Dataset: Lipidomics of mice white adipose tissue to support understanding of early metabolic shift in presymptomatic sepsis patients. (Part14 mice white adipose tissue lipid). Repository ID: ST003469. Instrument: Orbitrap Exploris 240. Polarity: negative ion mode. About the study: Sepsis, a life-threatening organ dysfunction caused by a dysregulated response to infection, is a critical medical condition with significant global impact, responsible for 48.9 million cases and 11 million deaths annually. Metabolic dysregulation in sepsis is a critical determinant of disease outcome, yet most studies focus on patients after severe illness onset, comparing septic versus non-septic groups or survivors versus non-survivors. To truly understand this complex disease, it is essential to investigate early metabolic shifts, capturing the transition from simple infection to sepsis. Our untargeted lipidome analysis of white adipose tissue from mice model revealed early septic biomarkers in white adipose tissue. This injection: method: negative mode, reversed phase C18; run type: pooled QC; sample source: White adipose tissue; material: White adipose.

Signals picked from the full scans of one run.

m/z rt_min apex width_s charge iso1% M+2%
938.685 14.31 3.3e5 5 1 64 -
1481.141 14.31 3.3e5 6 1 133 -
749.587 14.32 1.2e6 4 1 58 -
1258.151 14.32 7.0e5 5 1 87 86
1359.186 14.32 6.5e5 9 1 56 -
1185.325 14.32 5.8e5 3 1 76 72
1286.237 14.32 4.6e5 3 1 106 96
1271.182 14.32 3.7e5 5 1 91 -
1284.098 14.32 3.7e5 9 - - -
1256.145 14.32 3.6e5 3 1 114 -
1276.212 14.33 4.8e5 5 1 117 -
1307.276 14.34 1.6e6 4 1 122 -
710.631 14.36 2.0e6 5 1 53 13
1346.160 14.36 8.6e5 7 1 76 -
1357.281 14.36 6.8e5 9 - - -
1343.160 14.36 5.3e5 9 - - -
1421.168 14.37 7.6e5 11 1 123 -
700.601 14.37 5.3e5 4 1 66 47
1355.288 14.37 4.5e5 11 - - -
1383.279 14.37 4.2e5 6 1 120 -
1345.160 14.39 9.5e5 7 - - -
682.591 14.39 8.9e5 4 1 57 26
235.926 14.39 5.8e5 28 - - -
709.610 14.39 5.3e5 3 - - -
914.685 14.39 3.6e5 5 1 44 -
722.630 14.41 2.1e6 4 1 49 16
712.601 14.41 6.6e5 4 1 62 -
1344.161 14.41 6.6e5 8 - - -
1356.285 14.41 6.0e5 8 - - -
1373.160 14.41 5.1e5 10 - - -
1435.217 14.41 4.6e5 10 - - -
1287.190 14.42 4.4e5 8 - - -
656.575 14.42 3.4e5 3 - - -
666.604 14.43 1.7e6 4 1 46 -
856.688 14.43 1.4e6 4 1 41 14
1302.246 14.43 7.1e5 5 1 83 86
1358.282 14.43 6.6e5 11 1 55 37
1484.234 14.43 6.2e5 9 - - -
1225.226 14.43 6.1e5 3 1 77 58
1281.281 14.43 5.2e5 22 1 74 -
